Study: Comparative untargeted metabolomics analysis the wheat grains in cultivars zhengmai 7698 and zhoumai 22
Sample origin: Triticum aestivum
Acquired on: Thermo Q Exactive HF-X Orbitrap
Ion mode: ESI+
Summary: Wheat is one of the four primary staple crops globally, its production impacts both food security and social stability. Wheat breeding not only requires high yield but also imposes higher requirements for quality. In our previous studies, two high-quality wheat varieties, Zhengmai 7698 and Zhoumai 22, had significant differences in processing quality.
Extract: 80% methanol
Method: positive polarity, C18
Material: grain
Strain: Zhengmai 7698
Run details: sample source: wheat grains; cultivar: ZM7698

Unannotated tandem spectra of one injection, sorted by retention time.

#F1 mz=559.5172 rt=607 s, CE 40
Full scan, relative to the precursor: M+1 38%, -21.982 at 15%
215.8867 <2>
559.5172 <100>

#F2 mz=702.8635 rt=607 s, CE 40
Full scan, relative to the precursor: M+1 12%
86.0970 <42>
90.9771 <100>
158.9648 <58>
184.0728 <95>
221.1077 <66>
226.9520 <87>
300.9688 <27>
362.9272 <60>
373.2074 <20>
460.4678 <18>

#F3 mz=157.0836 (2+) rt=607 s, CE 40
62.5000 <15>
69.0706 <15>
84.0815 <10>
84.9598 <11>
92.9502 <88>
96.0423 <16>
97.0651 <24>
98.1051 <10>
102.0549 <19>
124.9998 <12>
125.0234 <17>
129.0699 <21>
140.1155 <15>
142.0783 <30>
142.9922 <10>
157.0840 <100>
300.9449 <29>
300.9886 <17>

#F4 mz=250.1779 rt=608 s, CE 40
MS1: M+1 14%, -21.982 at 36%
62.9821 <1>
90.9768 <2>
125.9790 <1>
195.0809 <1>
216.1779 <3>
216.2046 <4>
250.1775 <100>

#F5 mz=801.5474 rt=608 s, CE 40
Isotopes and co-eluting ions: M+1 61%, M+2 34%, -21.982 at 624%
86.0970 <21>
89.0576 <3>
124.9374 <4>
124.9999 <12>
146.9819 <3>
184.0734 <66>
185.0776 <8>
300.9553 <7>
461.2050 <5>
462.2076 <4>
502.3298 <3>
801.5502 <100>

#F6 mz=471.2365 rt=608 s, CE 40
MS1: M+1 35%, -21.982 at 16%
81.0703 <1>
90.9771 <4>
142.9386 <22>
220.9360 <1>
288.9214 <1>
300.9781 <2>
391.2802 <2>
471.2365 <100>

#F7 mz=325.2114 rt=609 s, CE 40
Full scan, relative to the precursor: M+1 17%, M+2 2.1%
216.0827 <1>
216.1095 <2>
300.9611 <1>
311.1902 <1>
325.2111 <100>

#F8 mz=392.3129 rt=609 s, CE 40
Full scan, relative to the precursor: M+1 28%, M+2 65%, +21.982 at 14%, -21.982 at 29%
56.9657 <5>
84.9602 <19>
90.9771 <4>
96.9840 <4>
128.0018 <3>
213.9507 <11>
213.9771 <5>
266.1427 <5>
325.2114 <74>
344.2250 <5>
346.2417 <42>
347.2443 <6>
362.2375 <7>
364.2522 <58>
365.2569 <7>
392.3125 <100>

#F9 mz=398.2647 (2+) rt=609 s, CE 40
56.9656 <9>
64.9781 <24>
84.9602 <28>
90.9772 <26>
194.9355 <17>
214.6795 <11>
262.9232 <28>
313.2063 <10>
319.1944 <20>
320.2284 <19>
330.2768 <34>
336.2197 <7>
337.2054 <14>
338.2374 <71>
339.2430 <9>
366.2314 <100>
367.2346 <15>
478.3280 <13>

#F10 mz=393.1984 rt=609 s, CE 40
90.9772 <6>
300.9787 <4>
325.2112 <100>
326.2133 <10>
347.2454 <9>
365.2556 <16>

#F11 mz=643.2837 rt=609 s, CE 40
124.9377 <9>
286.9904 <61>
300.9413 <4>
300.9832 <4>
463.2199 <100>
464.2241 <6>
643.2855 <33>

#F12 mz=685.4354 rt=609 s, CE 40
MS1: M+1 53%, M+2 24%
53.3929 <2>
54.1258 <1>
56.5371 <1>
62.4420 <3>
62.4551 <2>
76.1563 <2>
107.3821 <2>
121.7893 <2>
213.5687 <11>
213.5950 <18>
225.5109 <2>
300.9522 <7>
685.4342 <100>

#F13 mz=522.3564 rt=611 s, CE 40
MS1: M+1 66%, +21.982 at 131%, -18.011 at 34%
60.0816 <9>
86.0970 <36>
90.9771 <5>
104.1074 <73>
125.0000 <21>
184.0735 <100>
455.1668 <5>
504.3466 <7>
522.3522 <44>

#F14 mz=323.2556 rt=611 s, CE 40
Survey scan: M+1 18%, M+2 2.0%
59.0554 <1>
215.0137 <16>
222.0350 <1>
300.9506 <3>
323.2559 <100>

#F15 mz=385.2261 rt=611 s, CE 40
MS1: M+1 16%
56.9656 <26>
84.9602 <16>
146.9973 <5>
214.0753 <13>
295.1946 <21>
313.2050 <100>
314.2077 <10>
327.2214 <8>
331.2157 <31>
339.2204 <9>
385.2266 <53>

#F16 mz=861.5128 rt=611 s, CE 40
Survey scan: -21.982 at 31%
106.0085 <2>
117.0332 <6>
145.0285 <22>
177.0548 <40>
198.9753 <5>
213.9614 <39>
251.0921 <17>
252.7220 <2>
254.7348 <2>
258.0509 <3>
273.0743 <14>
283.7854 <2>
300.9832 <6>
315.0353 <2>
319.7745 <2>
667.4518 <6>
861.5083 <100>

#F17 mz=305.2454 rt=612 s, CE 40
90.9767 <100>
236.9015 <21>
300.9512 <71>

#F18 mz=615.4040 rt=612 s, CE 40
215.0151 <100>
300.9769 <21>

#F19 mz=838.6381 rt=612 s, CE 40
86.0971 <4>
95.0855 <2>
146.9819 <6>
184.0744 <3>
226.9552 <2>
300.9643 <7>
371.9225 <2>
500.3191 <4>
710.6440 <2>
838.6377 <100>

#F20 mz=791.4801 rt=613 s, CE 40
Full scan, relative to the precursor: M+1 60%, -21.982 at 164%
124.9375 <11>
176.9926 <6>
184.0732 <8>
198.9742 <100>
213.8540 <5>
213.8805 <9>
216.9848 <6>
791.4765 <47>

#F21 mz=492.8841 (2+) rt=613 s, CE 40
90.9771 <71>
213.8531 <20>
220.9347 <50>
288.9219 <100>
356.9081 <10>
413.3230 <18>

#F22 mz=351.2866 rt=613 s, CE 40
56.9656 <20>
90.9772 <23>
110.9757 <6>
215.0766 <7>
215.1028 <15>
218.8692 <6>
220.9351 <4>
282.9046 <14>
319.1945 <100>
320.1979 <8>
337.2052 <76>
338.2036 <6>
338.2376 <11>
351.2900 <32>

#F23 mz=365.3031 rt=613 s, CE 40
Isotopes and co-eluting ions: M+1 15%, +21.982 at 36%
56.9655 <7>
84.9602 <48>
90.9771 <16>
109.9918 <4>
203.0529 <9>
216.9004 <6>
216.9265 <15>
300.9663 <5>
318.2103 <7>
320.2271 <23>
336.2196 <16>
338.2366 <100>
347.2923 <12>
352.2525 <7>

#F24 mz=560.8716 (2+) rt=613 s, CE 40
90.9772 <64>
213.4894 <100>
220.9344 <60>
288.9216 <94>

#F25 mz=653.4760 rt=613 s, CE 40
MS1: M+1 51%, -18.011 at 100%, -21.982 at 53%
61.0928 <1>
67.0548 <2>
89.0203 <1>
116.0699 <1>
271.9955 <1>
300.9572 <8>
317.2098 <2>
356.7805 <1>
430.0053 <1>
443.9020 <2>
449.1822 <1>
485.9491 <1>
653.4742 <100>

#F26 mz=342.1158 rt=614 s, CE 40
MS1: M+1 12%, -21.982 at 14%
57.0706 <1>
90.9771 <2>
181.0507 <1>
283.2628 <1>
300.9594 <1>
321.6523 <1>
328.2228 <1>
342.1158 <100>

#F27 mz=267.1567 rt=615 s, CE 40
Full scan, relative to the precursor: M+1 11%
62.9825 <2>
64.9781 <2>
69.1007 <1>
81.0701 <2>
95.0859 <2>
136.0612 <2>
150.1365 <2>
267.1560 <100>

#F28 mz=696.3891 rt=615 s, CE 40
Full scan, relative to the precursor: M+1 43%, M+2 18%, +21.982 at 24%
57.0706 <5>
90.9766 <6>
153.0659 <5>
166.0311 <6>
168.0110 <6>
194.0271 <55>
195.0119 <6>
197.0138 <7>
198.0219 <7>
288.9216 <8>
297.0544 <7>
300.9542 <11>
311.2919 <7>
446.3068 <13>
464.3199 <23>
549.3356 <100>
550.3380 <6>
621.3514 <7>

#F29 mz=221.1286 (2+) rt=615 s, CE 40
58.0659 <21>
90.9771 <90>
138.0914 <5>
221.1287 <100>

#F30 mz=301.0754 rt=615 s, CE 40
245.0791 <5>
283.2825 <8>
301.0781 <100>
